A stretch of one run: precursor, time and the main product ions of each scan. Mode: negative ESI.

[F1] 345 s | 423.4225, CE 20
m/z (Th)     RA
=========================
423.4272     999
216.1057     28
318.2282     10
416.1543     10

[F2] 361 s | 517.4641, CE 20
m/z (Th)     RA
=========================
473.4743     999
474.4764     377
517.4669     341
475.4581     286
476.4619     81

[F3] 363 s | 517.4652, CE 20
m/z (Th)     RA
=========================
473.4753     999
474.4786     401
517.4657     390
475.4600     292
476.4580     85

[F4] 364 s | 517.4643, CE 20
m/z (Th)     RA
=========================
473.4742     999
474.4792     414
517.4651     385
475.4574     287
476.4580     89

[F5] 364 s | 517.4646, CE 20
m/z (Th)     RA
=========================
473.4751     999
474.4785     457
517.4670     330
475.4594     320
476.4549     93

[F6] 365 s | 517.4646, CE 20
m/z (Th)     RA
=========================
473.4744     999
474.4791     370
517.4662     295
475.4578     240
476.4583     73

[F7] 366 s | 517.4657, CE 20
m/z (Th)     RA
=========================
473.4741     999
474.4771     442
517.4667     377
475.4608     316
476.4566     126

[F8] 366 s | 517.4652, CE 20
m/z (Th)     RA
=========================
473.4726     999
474.4765     443
517.4601     334
475.4585     290
476.4565     86

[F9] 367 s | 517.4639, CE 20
m/z (Th)     RA
=========================
473.4737     999
474.4830     405
475.4580     260
517.4645     234

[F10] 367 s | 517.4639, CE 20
m/z (Th)     RA
=========================
473.4735     999
474.4776     500
517.4608     300
475.4575     209
476.4646     111

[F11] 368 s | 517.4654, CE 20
m/z (Th)     RA
=========================
473.4742     999
474.4763     312
475.4577     284
517.4623     196
476.4710     77

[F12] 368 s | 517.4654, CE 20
m/z (Th)     RA
=========================
473.4756     999
517.4586     429
474.4809     359
475.4619     234
476.4601     147

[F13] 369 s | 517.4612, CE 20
m/z (Th)     RA
=========================
473.4771     999
474.4808     420
475.4622     382
517.4664     302
476.4545     172
473.4250     52

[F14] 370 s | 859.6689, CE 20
m/z (Th)     RA
=========================
687.4838     999
859.6754     868

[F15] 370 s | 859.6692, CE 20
m/z (Th)     RA
=========================
465.1277     999

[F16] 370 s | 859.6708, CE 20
m/z (Th)     RA
=========================
859.6774     999
774.1373     422
826.6183     261
849.6182     177
846.4770     122
255.2103     113
826.6798     77
310.3758     71
157.0202     64
765.6342     64
278.8911     61
445.8964     58

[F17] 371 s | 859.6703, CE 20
m/z (Th)     RA
=========================
859.6776     999
178.8365     407
207.1400     308
353.3563     308
148.9083     299
353.3187     262
174.2229     253
195.1201     181
133.9337     172
770.6118     163

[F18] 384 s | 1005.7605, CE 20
m/z (Th)     RA
=========================
1005.7587    999
255.2331     470
487.2516     91
749.5242     66
256.2308     60
279.2364     57
750.5328     45
767.5327     34
743.5134     33
113.0242     29
175.0301     26
257.2351     21
348.2910     21
256.2521     20
269.2501     19

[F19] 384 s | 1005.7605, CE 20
m/z (Th)     RA
=========================
1005.7595    999
255.2337     487
749.5193     132
279.2410     107
750.5177     66
256.2282     43
113.0232     37
256.2438     33
279.2231     31
743.5257     29
157.0155     24
280.2449     22

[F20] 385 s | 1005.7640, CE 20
m/z (Th)     RA
=========================
1005.7645    999
255.2330     526
749.5296     93
279.2328     87
256.2329     78
750.5357     53
113.0222     32
431.9703     32
256.2484     27
280.2375     27
536.1528     27
744.5260     27
488.2823     24
749.6497     21

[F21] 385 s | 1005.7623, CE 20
m/z (Th)     RA
=========================
1005.7630    999
255.2354     678
750.5212     100
749.5178     97
256.2346     83
115.0103     59
767.5322     54
279.2238     40
487.3013     35
751.5309     35

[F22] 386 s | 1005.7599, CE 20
m/z (Th)     RA
=========================
1005.7662    999
255.2366     362
279.2325     126
749.5126     71
256.2516     62
750.5325     32
205.0862     29
505.3014     28
487.2886     25
521.7441     17
293.2432     16
114.0286     15
725.5334     15
750.5687     15

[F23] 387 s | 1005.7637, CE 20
m/z (Th)     RA
=========================
1005.7609    999
255.2345     430
749.5300     116
256.2360     48
279.2412     40
767.5317     36
743.5421     35
988.1891     31
642.8400     23
157.0099     23
487.2859     23
175.0239     22
750.5434     22
279.2245     21
731.5153     20
745.5394     20
768.5270     20
769.5681     20

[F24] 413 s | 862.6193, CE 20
m/z (Th)     RA
=========================
862.6224     999
385.1753     39
844.9883     32
283.1183     26
625.4596     22
831.4844     19
242.0909     17
358.0351     16
177.0485     15
453.2277     15
828.5979     13
316.0982     13
317.1109     12
521.3027     11
552.0291     11
615.2018     10
219.0827     10
284.1417     9

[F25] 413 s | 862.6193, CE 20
m/z (Th)     RA
=========================
862.6228     999
453.2196     30
778.4673     28
633.9454     26
283.1227     20
242.0906     15
530.3553     14
316.0917     14
454.2501     11
385.1760     11
464.2715     11
512.3773     10
725.4695     10
399.1740     9
316.1160     9
284.1529     8
302.0928     8
588.3639     8

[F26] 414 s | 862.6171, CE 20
m/z (Th)     RA
=========================
862.6199     999
263.0619     27
316.1100     18
521.2898     17
714.1091     12
489.3300     12
302.0782     11
696.2481     10
284.1300     10
249.0519     9
326.1730     9
657.4091     8
430.7289     8
269.1181     7
326.1554     7
271.1139     7
270.1150     6
419.2343     6

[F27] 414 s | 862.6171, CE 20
m/z (Th)     RA
=========================
862.6159     999
385.1757     44
263.0626     40
317.1079     19
493.2503     18
232.0871     15
283.1325     15
611.7734     15
462.2885     12
317.1266     11
814.0989     10
727.4750     9
218.0365     8
284.1365     8
326.1505     7
521.3034     6
480.2779     6
239.0983     6

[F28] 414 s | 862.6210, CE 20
m/z (Th)     RA
=========================
862.6218     999
317.1072     82
249.9278     17
316.1006     17
204.0596     12
385.1734     12
453.2279     11
483.4371     11
846.9959     10
617.6317     10
819.9845     9
398.1909     8
264.0692     8
484.0050     7
242.0963     7
326.1697     7
488.3061     7
209.9061     7

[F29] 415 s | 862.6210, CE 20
m/z (Th)     RA
=========================
862.6239     999
249.0385     80
263.0558     14
330.1160     14
858.2914     13
549.4065     13
285.1389     11
650.0382     11
421.2726     11
219.2082     11
286.0959     11
521.2839     10
657.4043     9
829.6597     9
248.0150     9
454.2384     7
466.0321     7
636.3912     7

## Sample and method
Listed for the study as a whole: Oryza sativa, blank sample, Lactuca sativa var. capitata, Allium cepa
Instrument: Waters Xevo G2 Q-Tof
Run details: cultivar: Good smile; growth med: soil (promix and vermiculite); organism: Helianthus annuus; tissue: leaf, stem
Data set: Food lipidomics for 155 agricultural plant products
